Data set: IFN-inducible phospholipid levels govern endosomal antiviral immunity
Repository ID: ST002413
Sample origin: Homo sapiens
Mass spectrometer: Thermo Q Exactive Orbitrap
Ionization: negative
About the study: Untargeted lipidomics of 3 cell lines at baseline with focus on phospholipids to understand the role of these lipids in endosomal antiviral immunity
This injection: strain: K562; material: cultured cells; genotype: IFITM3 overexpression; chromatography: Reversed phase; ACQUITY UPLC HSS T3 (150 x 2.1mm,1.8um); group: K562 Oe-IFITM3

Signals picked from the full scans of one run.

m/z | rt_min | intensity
208.940 | 5.45 | 4.6e3
1465.971 | 5.45 | 3.8e3
569.136 | 5.46 | 6.5e3
172.830 | 5.46 | 4.0e3
216.125 | 5.48 | 4.8e3
474.115 | 5.49 | 6.1e3
311.140 | 5.49 | 5.6e3
237.951 | 5.49 | 5.2e3
556.118 | 5.49 | 4.8e3
397.151 | 5.50 | 1.7e4
165.019 | 5.50 | 5.3e3
395.153 | 5.50 | 5.0e3
202.903 | 5.50 | 4.8e3
265.218 | 5.50 | 4.0e3
461.161 | 5.51 | 8.6e3
385.173 | 5.51 | 4.8e3
165.837 | 5.51 | 4.3e3
551.163 | 5.51 | 3.9e3
150.067 | 5.52 | 2.5e4
409.147 | 5.52 | 7.9e3
207.114 | 5.52 | 4.6e3
154.098 | 5.52 | 4.5e3
211.098 | 5.52 | 4.1e3
231.125 | 5.52 | 3.9e3
207.103 | 5.52 | 3.9e3
423.184 | 5.52 | 3.8e3
311.194 | 5.53 | 9.9e3
319.229 | 5.53 | 7.1e3
570.135 | 5.53 | 6.1e3
431.129 | 5.53 | 5.2e3
395.131 | 5.53 | 5.1e3
325.312 | 5.53 | 4.9e3
334.168 | 5.53 | 4.6e3
455.144 | 5.53 | 4.3e3
315.172 | 5.53 | 4.3e3
571.133 | 5.53 | 3.9e3
411.096 | 5.54 | 2.5e4
451.088 | 5.54 | 1.5e4
248.583 | 5.54 | 1.1e4
213.114 | 5.54 | 6.0e3
623.347 | 5.54 | 5.8e3
198.905 | 5.54 | 4.5e3
283.139 | 5.54 | 4.2e3
166.993 | 5.54 | 3.9e3
183.011 | 5.55 | 2.2e4
487.133 | 5.55 | 8.5e3
217.879 | 5.55 | 6.3e3
214.852 | 5.55 | 5.3e3
473.117 | 5.55 | 5.2e3
240.969 | 5.55 | 4.7e3
160.912 | 5.55 | 4.6e3
646.332 | 5.55 | 4.0e3
280.961 | 5.55 | 3.9e3
162.035 | 5.56 | 2.4e4
475.177 | 5.56 | 8.8e3
321.211 | 5.56 | 5.9e3
255.223 | 5.56 | 5.2e3
253.145 | 5.56 | 5.0e3
433.166 | 5.56 | 4.5e3
194.082 | 5.57 | 1.5e4
488.131 | 5.57 | 8.2e3
289.947 | 5.57 | 7.8e3
1380.995 | 5.57 | 5.6e3
245.896 | 5.57 | 5.4e3
205.160 | 5.57 | 5.3e3
246.825 | 5.57 | 4.8e3
242.185 | 5.57 | 4.2e3
200.137 | 5.57 | 3.8e3
256.847 | 5.57 | 3.8e3
369.129 | 5.58 | 1.5e4
393.210 | 5.58 | 1.2e4
645.329 | 5.58 | 9.1e3
384.968 | 5.58 | 6.0e3
1365.976 | 5.58 | 5.6e3
469.160 | 5.58 | 5.5e3
161.885 | 5.58 | 4.6e3
195.103 | 5.58 | 4.5e3
296.261 | 5.58 | 4.5e3
398.143 | 5.58 | 4.4e3
416.024 | 5.58 | 3.9e3
209.155 | 5.58 | 3.8e3
371.126 | 5.59 | 7.8e3
244.898 | 5.59 | 4.8e3
188.083 | 5.59 | 4.3e3
268.861 | 5.59 | 3.8e3
291.201 | 5.61 | 7.7e3
296.901 | 5.61 | 4.8e3
162.913 | 5.61 | 4.5e3
1465.972 | 5.61 | 4.0e3
299.160 | 5.62 | 5.3e3
199.851 | 5.62 | 4.5e3
208.950 | 5.62 | 4.3e3
255.161 | 5.62 | 4.0e3
1281.003 | 5.63 | 4.8e3
478.151 | 5.63 | 4.3e3
186.158 | 5.64 | 6.6e3
553.179 | 5.64 | 5.1e3
509.150 | 5.64 | 4.9e3
165.103 | 5.65 | 4.4e3
166.993 | 5.65 | 3.9e3
